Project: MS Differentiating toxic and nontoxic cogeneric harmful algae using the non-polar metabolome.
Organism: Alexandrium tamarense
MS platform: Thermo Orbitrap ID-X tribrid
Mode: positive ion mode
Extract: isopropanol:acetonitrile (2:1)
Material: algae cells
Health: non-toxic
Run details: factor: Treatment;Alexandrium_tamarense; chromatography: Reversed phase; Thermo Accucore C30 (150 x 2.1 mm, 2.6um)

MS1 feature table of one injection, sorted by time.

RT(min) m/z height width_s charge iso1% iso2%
6.69 918.660 3.7e5 3 - - -
6.69 1098.756 3.4e5 6 - - -
6.69 762.624 3.3e5 4 - - -
6.70 894.661 2.0e6 3 1 77 -
6.70 856.645 1.9e6 4 1 59 19
6.70 954.718 9.6e5 4 1 67 -
6.70 874.714 4.5e5 12 1 61 -
6.70 778.656 3.9e5 4 - - -
6.70 1024.796 3.8e5 2 1 66 57
6.70 1004.734 3.6e5 4 - - -
6.70 1068.771 3.5e5 3 1 67 -
6.70 994.723 3.4e5 2 - - -
6.71 806.630 1.0e6 4 1 55 -
6.71 800.604 5.7e5 7 - - -
6.72 1801.354 5.5e5 2 1 77 60
6.72 1801.296 5.1e5 2 - - -
6.73 1272.838 8.3e5 3 1 85 -
6.73 1138.834 6.5e5 4 1 95 -
6.73 1827.460 5.2e5 2 - - -
6.73 904.940 4.2e5 3 - - -
6.74 1289.864 2.1e6 3 1 65 26
6.74 782.645 1.7e6 5 1 62 17
6.74 1824.450 1.4e6 3 1 170 -
6.74 173.448 8.9e5 7 - - -
6.74 1761.403 7.3e5 2 1 116 107
6.74 935.211 4.8e5 2 - - -
6.74 920.619 4.2e5 3 - - -
6.74 1192.881 3.7e5 4 1 103 -
6.74 1308.913 3.4e5 4 1 97 -
6.75 936.786 2.1e6 3 1 61 -
6.75 680.703 2.0e6 4 1 49 8
6.75 1118.787 1.9e6 3 1 68 -
6.75 694.719 1.8e6 3 1 52 -
6.75 876.672 1.1e6 4 1 75 -
6.75 962.802 8.9e5 4 1 61 -
6.75 1002.698 8.4e5 4 1 63 -
6.75 764.574 6.9e5 18 - - -
6.75 1022.754 6.4e5 3 - - -
6.75 1047.818 5.8e5 4 1 65 34
6.75 1549.058 4.5e5 3 - - -
6.75 1001.540 4.1e5 3 - - -
6.75 977.821 3.9e5 4 - - -
6.75 909.551 3.7e5 3 - - -
6.76 812.698 2.7e6 3 1 53 18
6.76 950.802 1.4e6 4 1 70 21
6.76 1777.356 1.1e6 4 1 128 82
6.76 932.734 7.8e5 3 - - -
6.76 1151.889 4.5e5 3 - - -
6.77 1382.929 1.6e6 3 1 83 48
6.77 871.664 1.3e6 4 1 48 -
6.77 892.724 1.1e6 5 1 62 30
6.77 858.716 7.1e5 3 1 73 -
6.77 1747.287 6.0e5 2 1 142 67
6.77 1007.753 4.3e5 3 - - -
6.77 1100.746 4.1e5 2 - - -
6.78 870.661 1.4e6 4 - - -
6.78 804.672 1.2e6 5 1 69 -
6.78 950.780 7.1e5 4 1 67 -
6.78 752.640 5.0e5 3 - - -
6.78 942.739 4.4e5 12 1 71 -
6.78 1829.379 4.0e5 2 - - -
6.78 924.708 3.6e5 3 - - -
6.79 832.645 2.9e6 4 - - -
6.79 959.687 2.8e6 4 - - -
6.79 714.603 2.7e6 3 1 45 -
6.79 880.703 2.2e6 5 1 60 -
6.79 900.729 1.8e6 4 1 63 13
6.79 1797.303 1.4e6 3 1 118 107
6.79 874.750 8.3e5 2 1 46 -
6.79 938.723 8.1e5 4 1 54 -
6.79 1120.799 7.0e5 6 1 77 -
6.79 834.713 5.9e5 5 - - -
6.79 976.818 5.8e5 3 - - -
6.79 1333.917 5.8e5 3 - - -
6.79 828.672 5.2e5 9 - - -
6.79 949.711 4.4e5 3 - - -
6.79 888.766 4.1e5 2 - - -
6.79 918.740 2.3e6 3 1 54 -
6.79 1847.319 2.1e6 3 1 117 80
6.79 978.755 1.5e6 3 1 82 -
6.79 846.293 1.4e6 3 1 50 34
6.79 988.817 1.4e6 3 1 95 -
6.79 988.739 1.4e6 4 1 72 32
6.79 647.459 1.1e6 4 1 47 -
6.79 992.770 9.3e5 4 1 71 -
6.79 974.723 8.8e5 4 1 53 -
6.79 1852.275 8.5e5 2 1 109 67
6.79 974.745 5.0e5 6 1 88 -
6.79 1802.259 4.4e5 3 1 172 83
6.79 924.766 4.2e5 4 - - -
6.79 1246.849 4.2e5 4 1 79 -
6.79 845.649 4.1e5 4 - - -
6.79 680.480 4.1e5 24 1 63 -
6.79 1518.420 4.0e5 3 - - -
6.79 776.640 3.6e5 4 - - -
6.79 955.778 3.6e5 5 - - -
6.80 944.755 3.1e6 3 1 69 14
6.80 858.661 2.4e6 4 1 74 -
6.80 915.748 2.1e6 3 1 36 11
6.80 856.703 1.8e6 7 1 58 -
